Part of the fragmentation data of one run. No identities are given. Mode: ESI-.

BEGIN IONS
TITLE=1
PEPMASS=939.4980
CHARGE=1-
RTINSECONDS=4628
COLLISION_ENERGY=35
465.4600 10
485.4512 22
525.6747 8
553.6017 30
625.4960 7
643.5522 64
731.4946 21
775.4208 9
793.5645 15
877.5453 37
878.4745 7
893.6245 11
895.5118 6
921.4465 100
END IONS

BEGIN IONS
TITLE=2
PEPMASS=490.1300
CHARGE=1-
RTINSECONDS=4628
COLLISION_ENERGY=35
452.2451 2
454.1755 100
455.2406 2
END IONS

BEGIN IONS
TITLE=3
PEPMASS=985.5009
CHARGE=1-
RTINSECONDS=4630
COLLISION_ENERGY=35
397.2442 57
729.5220 82
882.6327 13
910.3112 100
912.5221 61
914.0508 37
926.4760 62
931.8333 18
958.9717 59
967.9583 39
969.3015 36
END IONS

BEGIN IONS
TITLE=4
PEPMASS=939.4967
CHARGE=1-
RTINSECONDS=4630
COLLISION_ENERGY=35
453.2999 11
465.5188 12
485.5457 33
553.5419 40
581.4630 8
599.4561 12
625.1713 13
643.5172 99
731.4196 30
775.6586 10
793.6260 26
877.5433 37
893.4463 10
921.5789 100
END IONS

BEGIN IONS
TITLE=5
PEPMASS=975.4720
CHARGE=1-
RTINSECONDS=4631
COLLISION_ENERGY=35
907.4617 2
928.6846 4
938.3242 1
939.5517 100
END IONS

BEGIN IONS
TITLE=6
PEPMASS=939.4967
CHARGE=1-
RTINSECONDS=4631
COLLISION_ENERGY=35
465.4957 16
485.5385 44
486.4976 12
553.4459 26
554.5909 13
643.4316 100
644.4157 45
731.4728 36
749.4652 14
793.3817 17
877.4684 42
878.5615 21
921.4698 95
922.5595 74
END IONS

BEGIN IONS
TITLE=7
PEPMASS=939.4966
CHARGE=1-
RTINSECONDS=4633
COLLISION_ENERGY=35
465.4268 19
485.4213 41
486.5945 15
553.5206 27
625.3196 17
643.4471 96
644.4121 34
731.3936 26
793.5205 19
794.5189 20
877.4753 49
878.5436 19
921.4634 100
922.4587 57
END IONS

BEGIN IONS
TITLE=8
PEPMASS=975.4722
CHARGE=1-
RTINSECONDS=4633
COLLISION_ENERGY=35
928.5888 1
929.8111 1
939.5505 100
END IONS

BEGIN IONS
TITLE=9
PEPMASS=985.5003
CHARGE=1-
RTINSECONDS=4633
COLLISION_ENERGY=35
568.3502 26
571.4915 25
577.6445 37
643.9013 23
645.0971 72
712.3712 16
801.3917 53
875.8276 21
942.4545 85
943.2362 62
944.6653 17
946.4785 85
965.2524 100
969.4569 53
END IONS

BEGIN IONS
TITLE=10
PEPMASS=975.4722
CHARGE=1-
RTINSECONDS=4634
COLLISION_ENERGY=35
646.3850 1
748.3205 2
752.7764 1
891.3982 2
939.5458 100
940.5667 69
END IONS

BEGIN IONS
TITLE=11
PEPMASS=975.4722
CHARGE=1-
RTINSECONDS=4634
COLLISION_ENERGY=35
681.2620 3
803.3798 1
831.3366 1
939.5635 100
940.7394 37
941.6497 50
955.2268 1
END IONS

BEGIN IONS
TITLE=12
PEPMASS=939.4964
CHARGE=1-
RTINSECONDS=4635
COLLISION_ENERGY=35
485.5663 37
486.5695 11
553.4653 28
554.4894 16
625.4416 11
643.4843 80
644.5447 38
731.4530 20
793.4631 18
794.5778 11
877.5611 39
878.6557 23
921.4886 100
922.5867 60
END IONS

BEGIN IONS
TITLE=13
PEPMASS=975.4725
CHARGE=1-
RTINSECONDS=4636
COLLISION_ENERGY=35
939.5208 100
END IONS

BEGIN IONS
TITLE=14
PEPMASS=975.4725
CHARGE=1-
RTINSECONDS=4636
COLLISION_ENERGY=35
896.6224 2
939.6309 48
940.6276 100
957.6950 1
END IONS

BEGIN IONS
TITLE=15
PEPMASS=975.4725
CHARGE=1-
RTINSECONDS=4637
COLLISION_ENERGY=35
329.7152 1
449.2048 1
681.4185 13
741.6318 1
831.1158 2
831.7343 3
872.9225 2
909.6795 1
934.8893 2
939.4313 100
940.6417 97
941.6870 60
959.0281 2
END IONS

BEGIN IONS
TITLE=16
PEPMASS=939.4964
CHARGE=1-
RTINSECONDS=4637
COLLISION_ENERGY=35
485.4536 28
486.5237 23
553.5575 20
554.6174 21
555.6566 10
643.7320 23
644.5425 61
645.5452 24
732.3864 25
733.3793 20
878.5018 28
879.5593 23
922.4870 100
923.5175 67
END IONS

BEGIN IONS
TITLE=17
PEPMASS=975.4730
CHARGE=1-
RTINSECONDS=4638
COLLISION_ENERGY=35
939.5056 100
940.6182 36
966.2839 1
END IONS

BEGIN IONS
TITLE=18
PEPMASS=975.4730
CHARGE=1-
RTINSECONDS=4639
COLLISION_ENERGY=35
681.5809 5
913.0400 1
931.4653 1
939.4952 56
940.5420 100
941.6038 24
END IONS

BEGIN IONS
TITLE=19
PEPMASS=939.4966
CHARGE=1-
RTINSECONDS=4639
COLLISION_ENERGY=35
485.4091 19
486.4464 34
554.4694 23
643.4297 19
644.4370 73
645.5172 28
732.4299 29
733.3373 14
794.6237 14
878.5203 30
879.4649 16
895.5466 13
922.4665 100
923.5700 69
END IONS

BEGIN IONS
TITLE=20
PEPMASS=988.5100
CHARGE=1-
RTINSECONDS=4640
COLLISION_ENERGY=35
463.2309 32
501.8996 45
608.6263 100
694.7930 47
697.8916 37
725.4566 81
739.4758 50
770.2721 47
857.3179 43
877.4990 66
881.8431 31
888.4282 34
912.4552 71
942.6248 43
END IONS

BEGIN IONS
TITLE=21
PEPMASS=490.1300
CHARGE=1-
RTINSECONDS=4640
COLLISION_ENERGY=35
452.2007 3
454.2460 100
455.2767 1
END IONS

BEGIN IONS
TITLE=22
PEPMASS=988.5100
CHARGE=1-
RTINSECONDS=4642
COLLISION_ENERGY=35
587.2954 34
634.6189 54
712.5936 100
752.3099 18
876.3525 52
881.2209 24
896.5968 33
918.3982 80
927.4056 59
928.5157 56
943.2994 74
END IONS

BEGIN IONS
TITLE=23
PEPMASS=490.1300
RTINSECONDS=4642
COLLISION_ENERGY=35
452.3348 2
454.2151 100
455.0898 2
END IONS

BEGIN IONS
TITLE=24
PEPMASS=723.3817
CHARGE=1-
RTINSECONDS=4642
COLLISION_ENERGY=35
361.7444 1
397.1638 7
415.3630 1
481.3788 1
593.2541 4
614.1959 2
638.7748 2
660.6490 2
662.3284 1
677.2145 100
687.0600 3
688.3701 2
END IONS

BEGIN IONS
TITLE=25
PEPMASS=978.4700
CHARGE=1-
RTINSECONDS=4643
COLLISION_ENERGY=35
646.7630 1
682.7073 2
740.3875 7
804.9100 5
809.9911 2
832.3810 3
909.5088 17
917.6493 2
928.7236 3
935.4379 4
939.6124 100
940.5117 90
941.6682 75
942.6765 59
END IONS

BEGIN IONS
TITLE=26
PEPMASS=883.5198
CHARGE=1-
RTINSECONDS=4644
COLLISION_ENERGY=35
259.0126 2
297.2866 3
329.3802 100
391.1459 11
465.3766 23
553.3492 8
571.3270 14
621.0452 2
627.4245 19
645.2269 2
645.8424 2
721.5517 16
765.6813 2
830.7340 2
END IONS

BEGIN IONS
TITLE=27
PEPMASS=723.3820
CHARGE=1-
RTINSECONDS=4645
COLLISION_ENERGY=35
262.8690 2
397.1929 8
415.2963 2
448.2217 3
630.5278 4
644.5005 2
662.5963 7
663.7004 6
676.6794 11
677.3578 100
686.2451 2
687.5487 2
693.4493 1
705.3499 4
END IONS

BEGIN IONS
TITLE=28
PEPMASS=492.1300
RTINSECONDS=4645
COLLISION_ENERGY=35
445.4790 2
446.3184 1
454.2207 48
455.2475 19
456.2173 100
457.2107 2
473.1966 1
END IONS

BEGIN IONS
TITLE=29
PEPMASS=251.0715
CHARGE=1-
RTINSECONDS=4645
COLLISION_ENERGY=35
153.1803 10
179.9592 15
195.0795 21
206.0568 14
207.2305 91
208.2065 57
209.1839 57
214.8747 100
222.1341 19
223.1712 39
224.0115 11
232.2876 14
233.1019 35
235.0520 26
END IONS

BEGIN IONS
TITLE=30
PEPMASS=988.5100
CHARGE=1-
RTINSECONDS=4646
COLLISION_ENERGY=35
545.3176 37
550.1336 30
554.6779 35
637.6420 31
644.5211 49
752.3373 47
876.6802 41
877.7136 72
914.6909 71
923.1163 28
926.3434 32
941.4609 35
944.7388 38
965.2607 100
END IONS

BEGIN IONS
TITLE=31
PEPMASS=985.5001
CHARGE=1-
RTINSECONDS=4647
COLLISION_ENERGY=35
447.9304 22
451.3295 54
538.7916 52
546.5933 25
720.6116 19
723.2688 24
833.6681 72
911.3682 25
917.2402 65
923.9253 18
926.7789 100
941.4989 22
965.8833 18
END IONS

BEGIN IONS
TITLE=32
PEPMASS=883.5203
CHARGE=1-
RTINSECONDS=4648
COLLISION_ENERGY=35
297.1116 3
329.2910 100
391.3651 10
465.3004 55
551.9680 2
553.4615 21
554.4291 3
571.3799 11
577.1639 2
627.3823 32
645.4466 4
721.4862 11
831.2890 3
865.0841 3
END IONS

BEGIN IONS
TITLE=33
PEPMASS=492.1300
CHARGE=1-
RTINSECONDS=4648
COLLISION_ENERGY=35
445.3494 2
454.2315 49
455.3651 25
456.2016 100
END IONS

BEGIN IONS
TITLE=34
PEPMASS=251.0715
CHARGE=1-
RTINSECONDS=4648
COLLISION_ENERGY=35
152.8173 5
166.9396 5
169.0357 6
179.0745 18
193.7909 10
207.1276 86
208.1736 66
209.1770 59
214.9140 100
215.8222 5
222.1441 39
223.1622 41
224.1291 17
233.1480 26
END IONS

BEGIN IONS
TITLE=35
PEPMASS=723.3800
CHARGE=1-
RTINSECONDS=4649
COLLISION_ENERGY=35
237.0194 3
379.1707 4
393.1832 3
397.4116 5
466.4952 3
539.4357 6
650.9473 3
662.4191 12
663.3000 6
669.2587 3
677.3387 100
687.4349 4
688.6658 4
700.3589 3
END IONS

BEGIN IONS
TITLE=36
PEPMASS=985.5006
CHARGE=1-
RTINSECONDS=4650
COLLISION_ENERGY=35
643.5482 13
674.7640 31
766.1980 25
773.8135 39
799.3468 15
842.6033 23
855.7350 58
867.3922 23
902.1635 35
911.8586 18
927.7606 29
942.0520 30
943.1329 17
967.9268 100
END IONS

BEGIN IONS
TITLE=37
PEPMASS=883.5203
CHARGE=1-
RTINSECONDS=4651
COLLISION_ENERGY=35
255.1938 8
293.1408 3
315.2388 5
329.3576 100
391.2490 20
465.2779 40
483.0498 4
553.1915 29
571.4085 15
627.4974 50
721.6099 26
830.3618 4
832.1555 5
837.1887 6
END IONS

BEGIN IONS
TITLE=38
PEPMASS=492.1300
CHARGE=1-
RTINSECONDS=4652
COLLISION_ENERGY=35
445.3911 2
446.3019 1
454.1662 49
455.3009 35
456.2404 100
457.2944 2
END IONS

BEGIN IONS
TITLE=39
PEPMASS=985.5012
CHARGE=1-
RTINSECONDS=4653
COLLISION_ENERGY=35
528.2332 37
583.2035 74
613.7870 35
633.6018 59
697.2544 64
892.9001 39
911.5858 79
923.3306 37
925.7249 40
929.1226 45
941.6678 100
949.6526 66
961.1301 44
967.5378 38
END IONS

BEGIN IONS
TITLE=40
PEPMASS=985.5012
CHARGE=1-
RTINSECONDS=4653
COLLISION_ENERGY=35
382.4621 29
642.5697 19
739.1208 70
789.1998 21
876.7803 53
881.7644 33
926.4825 100
927.8928 20
929.9697 25
941.5963 28
942.7969 59
967.8198 45
968.6653 34
971.9349 24
END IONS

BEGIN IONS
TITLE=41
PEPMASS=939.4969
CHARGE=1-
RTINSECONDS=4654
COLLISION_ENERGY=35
465.3213 40
485.5554 41
507.5787 16
553.5385 62
599.3372 16
625.2313 12
643.4282 81
731.2603 31
767.7796 14
793.5192 69
877.5370 100
896.1393 16
920.8424 19
921.6259 62
END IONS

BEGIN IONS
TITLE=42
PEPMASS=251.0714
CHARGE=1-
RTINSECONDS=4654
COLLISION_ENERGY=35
139.1057 12
142.9902 13
149.1455 8
155.0170 7
193.1469 20
195.0009 47
207.0605 100
207.9510 27
209.1801 58
214.8700 87
222.2510 16
223.2334 81
233.0343 33
234.9096 7
END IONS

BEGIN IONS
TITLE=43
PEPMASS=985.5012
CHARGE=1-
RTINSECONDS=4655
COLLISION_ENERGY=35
625.2425 35
643.5498 15
674.4696 20
770.2655 11
776.9724 10
825.6158 19
864.2654 42
921.8171 36
935.5510 56
940.8798 100
943.5969 84
951.3990 73
957.2485 25
END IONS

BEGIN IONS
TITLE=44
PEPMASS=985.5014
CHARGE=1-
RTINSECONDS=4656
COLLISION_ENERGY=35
693.9233 95
840.6234 100
868.1001 37
899.6021 96
916.2102 55
926.4392 47
927.3724 93
941.3634 77
942.3508 73
943.7484 34
959.5291 23
966.0750 90
967.1969 50
968.2443 99
END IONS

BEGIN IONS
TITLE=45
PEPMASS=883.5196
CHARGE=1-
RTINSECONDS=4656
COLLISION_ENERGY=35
312.1600 3
329.2745 100
330.2896 28
391.2008 8
465.2783 26
466.3400 10
553.4438 12
554.3104 6
571.4065 17
627.3760 19
628.2894 22
645.5506 6
721.5328 13
722.5227 8
END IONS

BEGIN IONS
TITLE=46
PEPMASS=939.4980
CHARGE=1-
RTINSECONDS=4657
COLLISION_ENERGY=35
465.3870 32
485.5122 13
527.5580 16
530.7540 10
553.3907 27
643.5595 39
731.6384 13
758.5087 10
876.4301 43
877.7398 27
892.5922 21
903.0618 11
921.4771 100
929.7756 26
END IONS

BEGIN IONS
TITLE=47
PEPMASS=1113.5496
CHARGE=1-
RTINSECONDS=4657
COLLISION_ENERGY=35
510.7922 40
800.5611 67
823.1584 28
1052.7151 100
1069.0166 17
END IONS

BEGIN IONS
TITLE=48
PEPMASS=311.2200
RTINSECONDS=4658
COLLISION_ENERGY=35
129.1027 4
169.2011 6
181.1539 7
183.0766 17
197.0580 23
199.1912 10
211.1064 27
227.1108 4
249.3135 5
265.1695 5
267.0750 10
275.1805 8
291.3147 4
293.2555 100
END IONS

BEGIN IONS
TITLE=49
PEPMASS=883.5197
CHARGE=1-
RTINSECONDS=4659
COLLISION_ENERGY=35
255.2343 7
329.3201 100
330.3021 35
391.3574 8
465.2740 37
466.2336 6
553.3657 18
571.3174 6
572.3434 15
627.4177 35
628.3360 18
645.3324 8
721.4977 21
722.6375 10
END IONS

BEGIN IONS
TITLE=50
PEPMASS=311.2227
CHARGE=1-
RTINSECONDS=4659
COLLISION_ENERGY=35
129.0731 2
169.0616 3
181.1406 8
183.0061 16
184.0986 3
195.2413 2
197.0670 22
199.1011 9
211.0360 28
227.1243 4
265.2413 4
267.2417 10
275.1799 7
293.2465 100
END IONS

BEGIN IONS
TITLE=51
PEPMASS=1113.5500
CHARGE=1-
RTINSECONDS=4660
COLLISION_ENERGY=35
647.6956 92
771.6189 31
796.5760 43
803.3044 35
816.5265 33
950.7800 57
1015.2672 35
1037.7479 33
1051.5652 90
1052.6661 100
END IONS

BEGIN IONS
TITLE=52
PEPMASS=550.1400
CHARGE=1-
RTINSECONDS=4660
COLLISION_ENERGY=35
201.9227 20
219.8377 66
225.8236 3
255.9756 2
331.2562 3
367.2574 3
369.1429 2
449.9321 2
454.3433 100
460.0329 2
504.2348 6
512.2559 7
514.2748 45
532.1075 5
END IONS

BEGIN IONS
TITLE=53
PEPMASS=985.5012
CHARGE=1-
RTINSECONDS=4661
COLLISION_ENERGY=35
532.6096 33
562.3298 61
593.4199 40
629.4763 10
737.6017 9
811.5640 22
825.7155 9
910.8861 13
942.5438 69
950.9946 100
END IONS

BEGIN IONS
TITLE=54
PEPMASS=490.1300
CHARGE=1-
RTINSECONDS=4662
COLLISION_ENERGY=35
452.1947 2
454.2064 100
455.2954 1
END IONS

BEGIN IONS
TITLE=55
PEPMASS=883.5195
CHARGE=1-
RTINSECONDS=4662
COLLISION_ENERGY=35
255.2095 7
329.3740 100
330.3536 26
391.3053 7
465.3409 34
466.3465 7
553.2662 18
554.3221 5
571.3497 11
627.3581 34
628.3919 8
721.4863 20
722.4542 10
824.6186 5
END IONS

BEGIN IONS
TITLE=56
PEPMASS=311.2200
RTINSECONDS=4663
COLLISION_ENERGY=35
129.0780 4
169.1511 4
181.0233 8
183.0631 17
193.1245 3
197.1526 29
199.0683 12
211.1557 26
227.2200 6
249.3108 8
265.3305 4
267.1697 3
275.2980 8
293.2790 100
END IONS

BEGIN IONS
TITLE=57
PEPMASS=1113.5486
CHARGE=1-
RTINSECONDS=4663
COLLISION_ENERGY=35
772.6421 50
1026.1379 88
1049.5728 100
1066.8220 37
END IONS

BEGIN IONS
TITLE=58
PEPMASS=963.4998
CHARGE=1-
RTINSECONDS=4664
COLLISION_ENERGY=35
583.5852 60
607.1127 11
637.9511 13
733.3407 28
741.5391 56
751.4852 13
817.6400 18
863.5996 45
871.6573 11
877.5975 29
892.9149 16
901.1624 15
903.7765 29
921.7812 100
END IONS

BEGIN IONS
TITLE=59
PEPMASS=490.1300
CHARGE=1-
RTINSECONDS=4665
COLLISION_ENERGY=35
452.2528 4
454.2058 100
455.2494 1
END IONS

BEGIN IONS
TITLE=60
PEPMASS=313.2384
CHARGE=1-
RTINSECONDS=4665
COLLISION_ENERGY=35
129.1560 3
171.0399 1
183.1233 44
195.2152 11
201.0595 2
211.0620 1
213.1348 4
251.3116 3
269.2816 1
277.3152 14
293.1617 2
295.2372 100
297.3012 1
END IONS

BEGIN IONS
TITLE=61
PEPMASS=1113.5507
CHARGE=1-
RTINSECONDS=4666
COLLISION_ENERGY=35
805.6033 100
831.0310 42
972.5077 54
1039.0388 27
1052.6952 23
1066.8691 34
1084.4965 36
END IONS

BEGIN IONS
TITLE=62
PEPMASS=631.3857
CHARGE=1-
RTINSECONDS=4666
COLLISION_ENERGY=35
261.9689 11
281.2429 12
347.0939 16
425.6901 9
442.3984 10
455.0839 19
467.4869 19
509.3792 30
530.5951 13
571.3074 46
585.0412 22
595.7470 33
604.3578 11
613.4013 100
END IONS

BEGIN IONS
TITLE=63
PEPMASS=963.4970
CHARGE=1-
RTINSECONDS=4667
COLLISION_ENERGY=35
437.2704 12
457.4743 18
583.6070 16
651.7742 20
679.6880 13
697.7325 19
733.7570 16
741.5029 60
747.2363 12
863.6887 18
903.5079 29
921.5150 100
927.4101 10
945.3676 40
END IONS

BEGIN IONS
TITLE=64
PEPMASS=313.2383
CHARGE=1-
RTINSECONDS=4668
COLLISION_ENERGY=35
128.9921 3
183.1667 44
195.1813 10
213.2027 4
253.2277 2
255.2488 1
269.1609 3
295.2380 100
END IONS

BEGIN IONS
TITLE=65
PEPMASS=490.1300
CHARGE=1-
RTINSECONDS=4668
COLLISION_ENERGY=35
452.2377 2
454.2076 100
455.3297 2
END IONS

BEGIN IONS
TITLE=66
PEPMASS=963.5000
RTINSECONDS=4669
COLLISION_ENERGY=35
319.2337 10
651.4213 10
733.3350 62
741.5399 22
746.9195 10
777.4120 13
863.5104 51
879.1778 10
881.3615 15
903.7782 43
918.3687 9
921.5336 100
941.6642 21
945.4814 10
END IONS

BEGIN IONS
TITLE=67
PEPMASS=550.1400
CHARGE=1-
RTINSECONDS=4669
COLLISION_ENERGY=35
166.9228 4
201.8960 16
219.8362 59
256.9570 4
280.0002 3
299.0975 3
389.0229 4
454.3126 100
462.1453 5
476.3881 4
512.3339 4
513.4442 3
514.1707 40
532.3431 8
END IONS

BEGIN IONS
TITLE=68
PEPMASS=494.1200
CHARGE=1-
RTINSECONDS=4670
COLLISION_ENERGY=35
256.2914 1
327.1604 1
342.9458 2
391.1899 1
413.6939 1
448.0106 3
449.2048 1
455.4019 18
456.2599 100
457.2491 27
458.1686 60
459.2518 2
462.0505 2
477.3005 2
END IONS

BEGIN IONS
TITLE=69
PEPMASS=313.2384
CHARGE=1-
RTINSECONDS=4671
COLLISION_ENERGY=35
129.0507 3
171.1344 1
183.1439 47
195.2122 12
201.1809 2
213.1501 4
269.2063 1
277.2426 16
295.2142 100
END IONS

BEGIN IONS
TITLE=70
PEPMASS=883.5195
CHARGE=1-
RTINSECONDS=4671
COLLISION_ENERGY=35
255.2828 10
297.1080 3
311.7802 2
329.3494 100
391.1897 8
408.9606 3
465.2142 32
483.4192 2
553.4432 16
571.3516 18
627.3966 28
721.4936 13
822.5694 2
833.6548 2
END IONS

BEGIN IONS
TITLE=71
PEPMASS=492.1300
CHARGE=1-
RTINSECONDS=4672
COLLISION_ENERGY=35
202.8409 1
445.4700 2
454.2018 51
455.4652 28
456.2733 100
457.2733 2
473.3706 1
475.4551 1
END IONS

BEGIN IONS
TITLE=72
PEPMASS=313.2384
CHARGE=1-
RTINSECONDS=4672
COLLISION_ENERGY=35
129.0360 4
130.1539 2
183.1325 66
184.1714 25
195.1098 17
196.2080 7
213.2540 6
214.2617 2
277.2434 15
278.3189 17
293.2807 4
295.2623 100
296.2740 91
297.0735 2
END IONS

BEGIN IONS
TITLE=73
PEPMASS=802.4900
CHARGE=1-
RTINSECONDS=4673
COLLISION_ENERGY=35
275.2585 5
293.3136 100
295.2030 6
329.3150 49
434.3073 6
472.4572 5
508.3425 9
526.3641 14
654.9363 5
673.6527 3
697.4352 5
715.4413 3
738.1466 3
756.3382 9
END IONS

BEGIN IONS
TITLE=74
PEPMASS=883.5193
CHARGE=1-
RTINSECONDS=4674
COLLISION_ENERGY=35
329.3544 100
391.3450 5
409.3888 3
465.2954 26
553.5005 5
571.3675 10
627.3834 23
645.4835 4
720.4495 1
721.4081 5
830.4988 3
831.7011 2
837.1036 3
865.5122 2
END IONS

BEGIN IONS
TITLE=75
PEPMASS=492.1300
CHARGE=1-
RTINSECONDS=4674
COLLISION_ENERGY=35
445.4433 1
446.1710 1
454.2312 40
455.2519 19
456.2185 100
457.3602 1
END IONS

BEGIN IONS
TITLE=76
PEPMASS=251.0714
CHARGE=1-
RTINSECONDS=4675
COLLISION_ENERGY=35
137.0875 6
160.8851 14
167.0311 13
170.9667 11
183.1099 15
193.2113 6
207.1910 42
208.0653 17
214.9342 100
216.0249 8
221.8825 21
223.1095 32
224.0989 8
233.1042 23
END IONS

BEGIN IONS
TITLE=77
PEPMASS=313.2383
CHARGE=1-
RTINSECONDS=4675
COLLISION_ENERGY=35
129.0221 5
183.0686 58
184.1221 22
195.1511 12
196.1049 7
201.1133 1
213.2203 6
214.2748 1
277.2649 19
278.2927 11
293.1604 3
294.3359 3
295.2470 100
296.2873 56
END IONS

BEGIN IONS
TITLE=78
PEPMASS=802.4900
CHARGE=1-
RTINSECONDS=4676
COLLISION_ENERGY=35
249.2168 4
275.3009 2
293.2991 100
295.3062 2
311.3261 5
329.1862 52
435.4985 5
456.2388 6
458.3781 4
490.5776 2
524.5503 4
526.3174 21
701.5976 2
766.1274 6
END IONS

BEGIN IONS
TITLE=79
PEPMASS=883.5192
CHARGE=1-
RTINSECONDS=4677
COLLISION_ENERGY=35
255.2588 4
291.1015 4
296.9005 3
315.0903 5
329.3140 100
391.4238 16
465.3428 44
553.3702 15
571.3882 15
627.3859 47
645.4453 9
721.5599 12
830.9053 3
845.1689 3
END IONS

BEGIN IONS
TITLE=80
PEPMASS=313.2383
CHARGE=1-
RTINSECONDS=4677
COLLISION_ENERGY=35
129.0525 5
183.1103 63
184.1228 22
195.1237 16
196.1298 5
213.1439 4
214.2135 2
277.2500 18
278.2022 11
293.3590 5
295.2850 100
296.2648 65
END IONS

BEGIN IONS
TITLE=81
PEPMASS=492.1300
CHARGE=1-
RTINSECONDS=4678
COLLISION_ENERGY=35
454.2336 39
455.2143 18
456.2024 100
457.0784 3
END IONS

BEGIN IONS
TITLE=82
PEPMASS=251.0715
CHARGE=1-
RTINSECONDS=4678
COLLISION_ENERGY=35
136.9701 7
165.0909 15
180.8635 9
191.1862 15
193.2056 9
206.0858 16
207.0558 65
207.9924 22
209.1958 47
214.9450 100
222.2037 12
223.1014 25
233.0611 15
235.0677 21
END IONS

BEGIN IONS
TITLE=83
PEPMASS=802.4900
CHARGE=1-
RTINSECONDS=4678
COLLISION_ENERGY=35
279.2426 3
293.3199 100
311.3458 6
329.2690 35
470.9720 1
472.0585 1
491.1484 2
508.4639 5
524.4066 2
526.3492 10
723.3190 1
758.2111 1
783.4371 3
784.5406 5
END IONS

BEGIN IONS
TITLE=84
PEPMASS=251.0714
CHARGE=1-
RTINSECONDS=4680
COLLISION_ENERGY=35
125.0365 6
136.9800 8
155.0082 10
181.0858 11
183.2131 13
194.1395 7
195.1536 9
207.0194 71
208.1118 22
212.8279 7
214.7906 100
222.2316 31
223.0180 54
232.9707 33
END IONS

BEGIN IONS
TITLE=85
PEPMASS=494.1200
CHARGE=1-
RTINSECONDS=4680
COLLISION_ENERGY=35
204.8233 1
431.2094 1
437.2044 1
450.8542 2
455.3449 25
456.2138 100
457.2764 42
458.2281 69
459.1838 1
475.6683 3
476.3713 1
479.2098 3
END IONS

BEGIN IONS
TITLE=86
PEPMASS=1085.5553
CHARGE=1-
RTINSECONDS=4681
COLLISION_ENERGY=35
339.3798 38
756.0482 20
803.9465 43
842.5657 78
866.7139 57
873.9792 42
895.7126 20
949.4343 100
959.0519 21
1005.6816 26
1006.9021 60
1011.6323 30
1067.0967 36
1067.8140 26
END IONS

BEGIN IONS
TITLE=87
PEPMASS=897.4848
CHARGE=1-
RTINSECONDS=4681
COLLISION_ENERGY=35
393.2985 40
411.3981 23
553.3534 30
587.1779 56
593.1600 73
674.9627 38
735.6671 38
787.4427 29
804.9732 38
823.3483 77
833.1310 25
843.3939 63
851.1281 100
879.5273 68
END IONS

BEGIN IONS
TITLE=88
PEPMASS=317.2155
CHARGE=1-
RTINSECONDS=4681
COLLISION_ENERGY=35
299.2441 100
301.1804 3
END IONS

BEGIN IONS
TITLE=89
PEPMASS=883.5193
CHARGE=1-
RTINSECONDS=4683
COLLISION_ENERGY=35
255.1488 10
297.1196 4
329.3761 100
330.3119 19
391.2382 13
465.3636 34
466.4054 6
553.3411 17
571.4213 8
627.3928 28
628.4113 5
645.4369 4
721.5336 9
722.5805 7
END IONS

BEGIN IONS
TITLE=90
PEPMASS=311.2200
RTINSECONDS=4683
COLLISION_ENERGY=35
139.1560 3
155.1494 4
171.1240 66
183.0627 21
184.0278 3
185.1342 7
197.1633 5
199.2416 3
201.0685 35
213.0764 3
231.2162 2
267.2490 7
275.1950 36
293.2518 100
END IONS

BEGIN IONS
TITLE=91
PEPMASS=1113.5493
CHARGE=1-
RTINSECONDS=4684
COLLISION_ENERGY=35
950.5612 50
1033.4983 35
1037.4590 100
END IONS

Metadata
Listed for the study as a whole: food metagenome, blank sample
MS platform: LTQ-FT (Thermo Fisher Scientific)
Run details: food: Tofu; organism: food metagenome
Title: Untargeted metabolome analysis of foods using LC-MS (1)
